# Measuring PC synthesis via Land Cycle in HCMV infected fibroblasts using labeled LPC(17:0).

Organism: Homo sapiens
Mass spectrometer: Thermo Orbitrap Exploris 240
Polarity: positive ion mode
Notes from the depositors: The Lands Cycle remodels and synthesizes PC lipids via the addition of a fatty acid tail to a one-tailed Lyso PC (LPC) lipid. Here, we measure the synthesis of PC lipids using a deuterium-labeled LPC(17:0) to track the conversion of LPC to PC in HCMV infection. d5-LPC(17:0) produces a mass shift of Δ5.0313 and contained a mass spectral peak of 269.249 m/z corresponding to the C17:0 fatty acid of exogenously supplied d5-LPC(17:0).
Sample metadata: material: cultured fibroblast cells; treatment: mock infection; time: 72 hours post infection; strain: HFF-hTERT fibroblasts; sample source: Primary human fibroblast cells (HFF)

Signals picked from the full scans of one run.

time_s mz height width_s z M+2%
901 988.9241 6.0e4 42 - -
901 989.0342 7.5e4 4 1 -
901 909.8958 5.0e4 3 - -
903 531.4622 8.7e4 308 - -
906 1610.9385 7.5e4 4 2 -
906 445.2696 4.8e4 51 - -
907 626.2329 4.7e4 105 - -
909 1331.2499 2.1e5 5 1 62
909 1416.3470 5.2e4 6 - -
909 979.8506 5.1e4 62 - -
909 613.5146 4.8e4 29 - -
909 954.8474 4.8e4 99 - -
910 665.5690 6.3e4 39 - -
910 722.5266 4.8e4 137 - -
910 658.5886 4.7e4 19 - -
915 1686.4554 8.0e4 4 - -
915 1684.9564 5.0e4 4 1 -
916 509.2121 6.2e4 12 - -
918 878.8170 9.0e4 52 - -
918 966.8472 5.3e4 41 - -
918 908.8626 4.7e4 24 - -
920 1723.9636 5.3e4 6 - -
920 1723.4644 7.9e4 3 - -
920 904.8311 7.5e4 34 - -
922 1017.0657 6.7e4 3 - -
922 495.2716 4.9e4 46 - -
923 962.9094 7.2e4 58 - -
923 498.3850 4.7e4 23 - -
924 1759.4753 8.1e4 3 1 -
924 1759.9754 5.0e4 3 2 -
925 681.4830 5.1e4 257 - -
929 835.2376 4.7e4 81 - -
929 596.3580 5.0e4 13 - -
932 763.7279 5.1e4 39 - -
933 1399.3126 5.7e4 5 1 -
933 1834.9926 5.0e4 4 - -
933 1834.4933 4.9e4 4 - -
934 228.2321 4.9e4 11 - -
936 1871.0021 4.7e4 3 - -
943 699.6492 5.1e4 11 - -
947 907.2584 5.5e4 88 - -
947 968.8628 4.7e4 31 - -
948 904.8320 9.6e4 17 - -
951 647.2975 5.4e4 9 - -
955 559.4930 7.3e4 126 - -
956 613.1809 4.7e4 21 - -
958 258.2701 7.8e4 110 - -
959 760.5842 1.3e5 6 - -
967 760.5844 3.9e5 3 - -
971 661.4924 5.4e4 12 - -
971 495.2716 4.9e4 48 - -
971 726.4358 4.9e4 37 - -
971 906.8468 4.7e4 94 - -
977 668.5820 5.1e4 211 - -
980 954.8472 5.0e4 74 - -
987 878.7277 5.4e4 56 - -
987 762.5569 5.4e4 53 - -
988 537.5352 7.4e4 79 - -
989 447.3468 5.2e4 39 - -
989 512.3369 4.9e4 75 - -
989 835.2375 4.7e4 70 - -
990 443.2312 5.6e4 308 - -
993 762.2167 4.9e4 7 - -
996 497.3815 1.2e5 263 - -
996 449.1546 4.7e4 221 - -
999 532.2749 7.6e4 147 - -
1005 417.1439 7.2e4 206 - -
1005 420.3189 5.4e4 265 - -
1005 521.4393 5.2e4 72 - -
1008 535.3968 3.9e5 578 - -
1008 436.2330 5.1e4 17 - -
1008 399.3379 4.7e4 128 - -
1016 483.2716 4.3e5 537 - -
1016 629.5541 1.8e5 391 - -
1016 773.3650 4.9e4 44 - -
1017 471.2141 2.6e5 534 - -
1017 954.8472 5.5e4 48 - -
1017 804.5035 5.0e4 192 - -
1018 488.3006 8.9e4 260 - -
1018 574.3160 6.9e4 67 - -
1018 675.5077 4.7e4 94 - -
1019 676.5562 5.6e4 88 - -
1022 517.2195 7.7e4 220 - -
1023 415.1517 1.1e5 310 - -
1024 904.8310 6.8e4 22 - -
1026 457.1364 1.1e5 109 - -
1026 726.4358 5.7e4 139 - -
1028 878.8166 8.6e4 49 - -
1028 728.6666 7.8e4 197 - -
1028 989.9290 6.3e4 7 - -
1028 918.8468 4.9e4 134 - -
1031 565.4344 5.4e4 76 - -
1032 371.3156 6.4e4 10 - -
1033 596.3580 5.5e4 85 - -
1036 427.1726 3.1e5 441 - -
1036 551.3561 7.6e4 155 - -
1036 461.2897 5.6e4 22 - -
1036 495.2716 4.8e4 110 - -
1036 484.2751 9.6e4 373 - -
1036 904.8307 9.1e4 22 - -
1036 313.2736 4.7e4 29 - -
1037 353.2661 6.9e4 115 - -
1038 377.2151 2.8e5 535 - -
1039 979.8506 5.5e4 130 - -
1039 700.2514 4.9e4 16 - -
1040 767.4120 5.7e4 138 - -
1040 544.4571 5.3e4 23 - -
1041 442.2280 3.6e5 479 - -
1041 437.2726 2.3e5 611 - -
1041 461.3090 6.8e4 45 - -
1041 707.3546 5.9e4 188 - -
1042 527.3196 9.1e4 339 - -
1042 399.3662 9.0e4 183 - -
1042 499.1832 6.4e4 73 - -
1043 665.3081 1.1e5 256 - -
1043 401.1845 7.3e4 84 - -
1043 532.4478 5.9e4 82 - -
1045 478.3162 5.9e5 488 - -
1045 472.2174 9.6e4 396 - -
1045 576.4173 6.6e4 30 - -
1046 359.2046 2.5e5 700 - -
1046 569.3665 1.8e5 365 - -
1046 766.5799 6.2e4 70 - -
1046 962.9095 6.2e4 25 - -
1047 382.1706 1.7e5 446 - -
1048 572.4366 2.1e5 503 - -
1049 660.3528 7.6e4 135 - -
1050 587.4556 7.6e4 28 - -
1050 470.2229 6.1e4 51 - -
1050 579.2714 5.9e4 96 - -
1050 419.2621 1.5e5 503 - -
1050 454.2281 7.6e4 175 - -
1051 494.4113 1.4e5 419 - -
1051 381.2975 9.0e4 154 - -
1052 423.2142 6.2e5 582 - -
1052 503.4135 6.7e4 102 - -
1053 469.2196 1.9e5 486 - -
1053 377.1958 1.4e5 411 1 -
1053 467.1652 1.1e5 439 - -
1053 493.2584 7.9e4 48 - -
1054 485.1587 5.2e4 119 - -
1054 794.4466 4.7e4 58 - -
1054 453.2247 2.1e5 456 - -
1056 484.1553 1.9e5 272 - -
1056 725.3654 1.4e5 372 - -
1057 683.3184 1.7e5 368 1 -
1058 381.1672 6.3e5 490 - -
1058 404.2068 3.0e5 597 - -
1058 282.2790 6.0e4 118 - -
1058 972.8941 4.9e4 72 - -
1059 424.2175 1.8e5 456 - -
1059 531.2716 1.6e5 447 - -
1059 751.5610 8.9e4 26 - -
1059 722.5266 5.4e4 32 - -
1059 784.7289 5.2e4 28 - -
1059 506.4202 5.0e4 67 - -
1059 796.7379 4.8e4 16 - -
1061 904.8314 8.7e4 7 - -
1062 490.2280 2.6e5 452 - -
1062 811.7568 6.3e4 14 - -
1062 459.1334 4.7e4 44 - -
1063 713.6478 7.6e4 74 - -
1063 251.1641 1.6e5 320 - -
1063 341.3049 5.5e4 199 - -
1063 212.2009 5.1e4 77 - -
1064 657.5855 1.5e5 334 - -
1064 520.4359 1.2e5 368 - -
1064 396.3320 9.2e4 441 - -
1064 678.3630 8.7e4 38 - -
1064 428.1759 8.4e4 151 - -
1064 506.3474 7.3e4 82 - -
1064 660.5923 4.8e4 184 - -
1065 554.3474 7.8e4 135 - -
1065 441.1883 7.4e4 183 - -
1065 904.8298 6.8e4 5 - -
1065 470.3686 6.8e4 218 - -
1065 762.4567 6.4e4 101 1 -
1065 482.4284 5.4e4 34 - -
1066 398.3629 2.7e5 498 - -
1066 521.3665 1.6e5 385 - -
1066 601.5231 1.5e5 188 - -
1066 366.3730 9.5e4 208 - -
1067 479.3196 1.9e5 453 - -
1067 409.1621 1.4e5 489 - -
1067 225.1961 8.9e4 400 - -
1067 412.1885 6.8e4 153 - -
1068 526.2023 1.2e5 132 - -
1068 516.3318 1.0e5 369 1 -
1069 451.3611 8.6e4 46 - -
1071 756.6976 5.5e4 164 - -
1071 313.2736 5.1e4 50 - -
1073 548.3944 6.1e4 36 - -
1073 349.2948 6.1e4 275 - -
1073 484.2691 6.7e5 543 - -
1073 418.2588 5.5e5 657 - -
1073 526.3162 2.3e5 557 - -
1073 464.2642 1.6e5 413 - -
1073 574.2021 5.5e4 86 - -
1074 419.2428 1.9e5 426 - -
1074 648.5252 9.2e4 322 - -
